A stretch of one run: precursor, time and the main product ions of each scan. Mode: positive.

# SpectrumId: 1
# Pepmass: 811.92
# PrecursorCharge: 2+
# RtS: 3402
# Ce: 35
666.48 12
680.23 32
681.00 30
722.80 8
723.61 9
737.04 100
738.09 13
788.99 18
1165.63 13
1166.56 11
$$$$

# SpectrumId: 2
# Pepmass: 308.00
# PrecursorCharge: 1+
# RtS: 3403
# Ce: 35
175.06 7
180.07 3
202.00 31
208.16 8
209.16 9
244.09 89
245.13 13
266.03 50
280.09 100
$$$$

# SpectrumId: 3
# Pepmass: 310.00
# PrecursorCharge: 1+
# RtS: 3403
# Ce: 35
177.06 7
202.01 8
203.95 16
209.08 6
244.06 26
245.13 6
246.08 53
247.13 8
267.91 59
281.93 100
$$$$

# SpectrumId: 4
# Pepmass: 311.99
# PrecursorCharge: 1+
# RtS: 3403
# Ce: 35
177.03 7
204.08 19
206.06 9
211.14 6
246.03 55
247.09 17
248.06 29
270.03 53
283.21 16
284.04 100
$$$$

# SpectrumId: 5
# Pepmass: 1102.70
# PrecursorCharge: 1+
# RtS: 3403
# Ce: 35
485.33 17
486.26 15
647.29 20
648.36 20
665.25 100
666.34 68
1043.47 12
1044.40 20
1083.67 18
1084.59 27
$$$$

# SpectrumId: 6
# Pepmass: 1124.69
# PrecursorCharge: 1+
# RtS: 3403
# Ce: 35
994.63 8
995.72 5
1037.74 3
1065.68 100
1066.65 80
1095.62 3
1105.62 23
1106.67 19
$$$$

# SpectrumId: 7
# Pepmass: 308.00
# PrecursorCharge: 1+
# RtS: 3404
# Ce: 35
174.92 10
180.12 3
202.06 27
208.06 7
209.02 7
244.09 89
245.20 10
265.92 52
279.97 100
$$$$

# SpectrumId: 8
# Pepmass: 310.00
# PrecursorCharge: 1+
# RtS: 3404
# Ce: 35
177.10 6
202.02 10
204.10 16
208.08 6
244.07 25
245.23 9
246.04 55
247.14 6
267.98 55
281.96 100
$$$$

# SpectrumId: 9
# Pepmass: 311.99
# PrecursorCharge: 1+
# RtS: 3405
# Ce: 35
204.02 24
206.10 11
210.11 5
211.11 7
246.05 66
247.07 14
248.10 33
270.03 62
283.16 8
284.07 100
$$$$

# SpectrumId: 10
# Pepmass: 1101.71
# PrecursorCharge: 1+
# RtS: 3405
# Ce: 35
485.31 18
486.27 10
514.11 6
607.30 10
647.33 24
665.31 100
891.44 7
892.41 5
1043.54 12
1083.63 31
$$$$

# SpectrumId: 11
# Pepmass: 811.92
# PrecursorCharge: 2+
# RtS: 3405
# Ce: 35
666.23 9
680.21 33
681.10 16
723.10 11
736.96 100
737.97 8
788.35 11
788.95 9
793.99 7
1165.55 13
$$$$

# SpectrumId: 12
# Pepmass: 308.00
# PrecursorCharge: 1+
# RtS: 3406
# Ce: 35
175.10 8
202.02 28
208.05 6
209.06 9
238.00 3
244.07 74
245.16 11
265.97 49
280.00 100
$$$$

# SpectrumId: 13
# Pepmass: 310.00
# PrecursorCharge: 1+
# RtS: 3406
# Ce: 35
177.03 4
202.03 12
203.98 16
209.04 6
244.02 31
245.20 8
246.09 51
247.14 6
267.90 47
281.99 100
$$$$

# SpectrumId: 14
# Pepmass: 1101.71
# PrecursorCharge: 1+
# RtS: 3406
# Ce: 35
339.22 6
485.35 17
504.27 6
607.26 8
647.22 23
665.22 100
891.42 8
988.38 7
1043.40 21
1083.60 22
$$$$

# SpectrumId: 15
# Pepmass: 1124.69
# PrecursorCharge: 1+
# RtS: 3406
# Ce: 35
994.63 6
995.68 6
1038.68 4
1065.66 72
1066.66 100
1096.68 4
1105.71 17
1106.64 24
$$$$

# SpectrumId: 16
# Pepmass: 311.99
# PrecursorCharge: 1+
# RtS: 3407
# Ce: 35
204.01 21
206.06 10
245.34 8
246.10 58
247.07 18
248.11 35
269.21 9
269.95 54
283.28 21
284.03 100
$$$$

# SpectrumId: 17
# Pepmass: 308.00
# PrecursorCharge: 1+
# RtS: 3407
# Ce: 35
174.99 8
201.99 26
208.10 8
209.18 9
244.02 91
245.12 12
266.00 62
279.98 100
$$$$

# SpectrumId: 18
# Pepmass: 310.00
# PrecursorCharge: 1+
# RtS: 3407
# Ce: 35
177.05 5
202.02 9
204.03 18
209.12 6
244.07 28
245.31 11
246.07 51
247.13 9
268.01 49
281.92 100
$$$$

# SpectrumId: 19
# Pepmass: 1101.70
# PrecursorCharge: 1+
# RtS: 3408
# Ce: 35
485.38 12
486.24 9
504.24 8
607.29 10
647.28 26
665.30 100
891.48 8
892.46 5
1043.49 17
1083.69 26
$$$$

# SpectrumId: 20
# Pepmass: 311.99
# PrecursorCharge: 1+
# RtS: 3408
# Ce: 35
177.13 6
203.99 20
206.10 8
210.18 7
246.05 59
247.10 16
248.05 31
269.88 58
283.20 18
284.11 100
$$$$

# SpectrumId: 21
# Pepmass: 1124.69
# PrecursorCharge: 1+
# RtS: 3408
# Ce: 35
994.59 7
995.74 7
1037.75 3
1038.70 4
1065.66 83
1066.65 100
1095.62 3
1096.62 3
1105.60 20
1106.63 25
$$$$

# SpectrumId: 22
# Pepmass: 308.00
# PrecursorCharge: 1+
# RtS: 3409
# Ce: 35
175.05 9
202.07 29
208.18 9
209.13 8
244.02 92
245.15 11
265.89 53
280.11 100
$$$$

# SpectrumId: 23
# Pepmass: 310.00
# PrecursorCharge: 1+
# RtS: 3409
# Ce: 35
177.07 5
202.08 10
203.90 20
208.10 5
244.06 29
245.19 8
246.07 57
247.15 6
267.92 56
281.99 100
$$$$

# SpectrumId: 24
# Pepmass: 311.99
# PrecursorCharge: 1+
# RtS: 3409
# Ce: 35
177.11 7
203.92 19
206.07 9
211.06 7
246.01 57
247.10 11
248.04 30
269.95 52
283.14 12
284.05 100
$$$$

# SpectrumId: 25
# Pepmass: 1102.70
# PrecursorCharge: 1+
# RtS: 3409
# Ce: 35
485.31 21
486.35 16
647.32 24
648.40 20
665.31 100
666.38 50
892.48 12
1043.39 12
1083.58 20
1084.69 28
$$$$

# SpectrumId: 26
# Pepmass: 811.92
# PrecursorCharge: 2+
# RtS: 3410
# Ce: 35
666.27 11
680.33 46
681.08 14
722.87 12
736.79 100
737.52 40
788.38 21
789.08 9
793.70 10
1165.58 20
$$$$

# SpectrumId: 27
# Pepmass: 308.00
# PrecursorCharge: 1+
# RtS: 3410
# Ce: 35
174.97 10
180.10 4
202.08 28
208.16 7
209.18 10
244.02 83
245.14 12
266.00 53
280.04 100
$$$$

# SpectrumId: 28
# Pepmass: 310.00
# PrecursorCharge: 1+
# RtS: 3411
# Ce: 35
176.98 5
202.01 7
204.04 17
209.05 5
244.05 28
245.16 6
246.05 52
247.17 9
267.96 52
281.98 100
$$$$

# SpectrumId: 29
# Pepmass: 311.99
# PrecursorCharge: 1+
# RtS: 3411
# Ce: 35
177.01 6
204.10 15
206.06 9
211.10 7
246.00 56
247.14 9
248.10 31
249.14 6
269.96 53
284.08 100
$$$$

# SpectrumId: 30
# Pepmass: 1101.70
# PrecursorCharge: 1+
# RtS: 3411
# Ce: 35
485.31 21
486.29 7
607.23 8
647.27 31
665.27 100
891.40 6
892.27 6
970.46 5
1043.36 16
1083.57 29
$$$$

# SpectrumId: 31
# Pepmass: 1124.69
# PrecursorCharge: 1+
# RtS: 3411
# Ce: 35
994.58 6
995.65 8
1037.69 3
1038.70 4
1065.68 100
1066.62 96
1095.64 3
1096.63 4
1105.71 22
1106.65 23
$$$$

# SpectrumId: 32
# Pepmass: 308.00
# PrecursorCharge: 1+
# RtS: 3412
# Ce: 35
174.94 7
180.12 3
202.01 29
208.08 7
209.04 10
238.05 4
244.05 85
245.07 11
265.95 53
279.99 100
$$$$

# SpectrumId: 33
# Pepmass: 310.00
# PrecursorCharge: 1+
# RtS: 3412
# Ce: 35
177.09 7
202.02 9
204.04 21
244.08 32
245.22 7
246.07 62
247.08 8
267.90 52
281.39 9
282.02 100
$$$$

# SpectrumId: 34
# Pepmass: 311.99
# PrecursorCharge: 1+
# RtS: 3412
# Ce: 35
203.99 20
206.04 7
211.18 7
246.09 60
247.07 19
248.04 30
269.25 8
270.05 48
283.02 13
284.00 100
$$$$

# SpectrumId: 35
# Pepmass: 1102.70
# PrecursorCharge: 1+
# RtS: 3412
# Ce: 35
485.32 31
486.23 18
647.29 32
648.29 17
665.28 100
666.30 51
892.40 13
1044.49 15
1083.58 23
1084.69 33
$$$$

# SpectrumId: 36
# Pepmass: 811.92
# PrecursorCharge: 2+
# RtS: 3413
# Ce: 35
666.53 9
679.92 10
680.55 39
722.81 8
736.95 100
737.95 8
788.58 17
793.64 8
802.21 8
1165.57 14
$$$$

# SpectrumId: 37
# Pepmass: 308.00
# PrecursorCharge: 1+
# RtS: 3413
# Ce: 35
175.09 8
180.13 4
202.03 25
208.11 7
209.09 8
244.02 82
245.04 9
265.87 47
280.01 100
$$$$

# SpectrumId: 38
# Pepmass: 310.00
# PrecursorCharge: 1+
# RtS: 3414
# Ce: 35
177.04 6
201.96 8
204.04 15
209.20 6
244.02 29
245.08 6
246.04 56
247.15 8
267.92 52
282.00 100
$$$$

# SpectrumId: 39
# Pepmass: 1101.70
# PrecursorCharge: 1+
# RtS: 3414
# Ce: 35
339.19 6
485.30 19
486.23 8
607.27 8
647.24 22
665.27 100
891.54 7
892.42 5
1043.37 22
1083.54 26
$$$$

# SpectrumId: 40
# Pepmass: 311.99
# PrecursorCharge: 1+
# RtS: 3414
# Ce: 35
177.02 8
203.95 22
206.02 10
210.06 7
246.04 62
247.04 15
248.05 34
269.97 58
283.10 9
284.02 100
$$$$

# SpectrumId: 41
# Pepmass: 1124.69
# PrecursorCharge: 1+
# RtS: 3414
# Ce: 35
994.53 6
995.55 7
1038.68 4
1065.62 76
1066.63 100
1095.59 3
1096.72 4
1105.71 18
1106.64 24
$$$$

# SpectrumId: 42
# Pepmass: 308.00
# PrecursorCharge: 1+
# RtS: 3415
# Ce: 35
175.00 7
180.09 5
201.98 28
208.06 8
209.12 9
244.02 89
245.14 12
265.98 53
280.08 100
$$$$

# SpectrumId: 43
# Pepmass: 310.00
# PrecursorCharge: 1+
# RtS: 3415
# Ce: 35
177.10 5
201.91 8
203.94 19
209.18 6
244.06 29
245.19 7
246.06 54
247.18 7
267.95 50
281.96 100
$$$$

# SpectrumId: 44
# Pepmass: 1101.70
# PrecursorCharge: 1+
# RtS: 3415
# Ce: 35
485.24 20
486.22 8
504.41 7
607.27 11
647.33 27
665.28 100
892.30 10
970.43 6
1043.60 24
1083.54 30
$$$$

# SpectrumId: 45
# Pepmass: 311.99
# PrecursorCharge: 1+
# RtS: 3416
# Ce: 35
177.03 7
204.02 17
206.12 8
246.08 60
247.11 20
248.07 30
269.16 7
269.98 54
283.05 19
283.97 100
$$$$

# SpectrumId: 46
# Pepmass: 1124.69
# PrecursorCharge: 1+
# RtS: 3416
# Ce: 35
994.58 7
995.74 7
1037.69 3
1038.67 4
1065.67 96
1066.66 100
1095.65 3
1096.72 4
1105.67 21
1106.68 26
$$$$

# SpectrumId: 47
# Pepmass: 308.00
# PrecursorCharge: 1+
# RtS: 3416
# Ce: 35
174.99 8
180.10 4
202.06 30
208.08 7
209.17 8
238.00 3
244.05 95
245.04 12
265.93 53
279.98 100
$$$$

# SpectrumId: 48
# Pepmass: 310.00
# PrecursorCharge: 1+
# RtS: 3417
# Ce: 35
177.11 5
202.02 9
204.00 15
208.02 6
244.06 25
245.12 7
246.03 53
247.08 7
267.98 54
282.09 100
$$$$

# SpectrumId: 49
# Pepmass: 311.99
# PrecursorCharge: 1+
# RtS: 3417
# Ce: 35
203.89 24
205.93 9
210.16 6
211.06 6
246.06 64
247.08 21
248.06 34
269.87 56
283.18 22
284.02 100
$$$$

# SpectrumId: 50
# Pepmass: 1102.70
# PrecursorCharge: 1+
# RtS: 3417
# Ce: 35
485.35 18
486.27 17
647.32 30
648.28 19
665.25 100
666.29 62
892.33 11
1043.62 12
1044.54 16
1084.60 35
$$$$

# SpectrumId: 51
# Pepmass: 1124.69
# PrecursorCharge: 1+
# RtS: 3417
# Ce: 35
994.57 8
995.68 8
1065.69 86
1066.65 100
1096.64 4
1105.68 20
1106.65 24
$$$$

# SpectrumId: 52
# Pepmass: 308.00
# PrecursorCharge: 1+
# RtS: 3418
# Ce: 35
174.94 8
201.99 29
208.12 7
209.16 8
244.01 84
245.04 12
265.94 52
280.01 100
$$$$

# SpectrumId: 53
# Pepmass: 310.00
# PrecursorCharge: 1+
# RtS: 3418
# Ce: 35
177.01 7
202.08 8
204.05 17
209.20 5
244.02 28
245.18 5
246.02 57
247.04 7
267.98 53
282.09 100
$$$$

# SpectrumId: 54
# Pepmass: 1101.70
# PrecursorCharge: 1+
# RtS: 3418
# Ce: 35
339.20 6
485.25 12
486.19 9
607.36 10
632.28 5
647.39 26
665.22 100
892.43 7
1043.41 19
1083.54 30
$$$$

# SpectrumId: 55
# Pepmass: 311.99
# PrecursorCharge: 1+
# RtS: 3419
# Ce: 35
177.07 7
204.04 24
206.05 12
211.15 8
246.02 75
247.05 17
248.12 38
269.95 72
283.50 27
284.12 100
$$$$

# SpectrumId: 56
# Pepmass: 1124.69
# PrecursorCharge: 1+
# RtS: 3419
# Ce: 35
994.53 6
995.61 7
1038.75 4
1065.70 88
1066.63 100
1095.65 3
1096.67 3
1105.69 19
1106.66 23
$$$$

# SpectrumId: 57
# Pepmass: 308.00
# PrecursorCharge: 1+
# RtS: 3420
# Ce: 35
175.05 8
201.98 24
208.09 6
209.12 8
244.08 82
245.08 12
266.02 46
280.04 100
$$$$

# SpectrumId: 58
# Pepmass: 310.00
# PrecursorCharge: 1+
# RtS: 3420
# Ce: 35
177.06 7
202.07 10
204.01 19
244.02 28
245.10 8
246.06 59
247.09 8
267.91 55
281.33 6
282.02 100
$$$$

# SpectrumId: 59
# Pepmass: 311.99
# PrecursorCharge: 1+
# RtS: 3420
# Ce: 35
204.00 17
206.08 9
210.03 7
246.06 54
247.06 14
248.05 30
269.29 7
270.01 52
283.09 15
284.05 100
$$$$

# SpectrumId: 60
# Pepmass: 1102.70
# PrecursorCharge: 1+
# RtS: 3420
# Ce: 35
485.34 22
486.27 18
647.31 29
648.36 15
665.22 100
666.27 61
1043.62 14
1044.51 14
1083.61 12
1084.63 33
$$$$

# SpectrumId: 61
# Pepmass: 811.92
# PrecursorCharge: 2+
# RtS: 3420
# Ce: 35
666.40 7
679.89 7
680.56 38
722.85 8
737.03 100
788.58 17
793.67 8
1066.54 6
1164.48 6
1165.54 15
$$$$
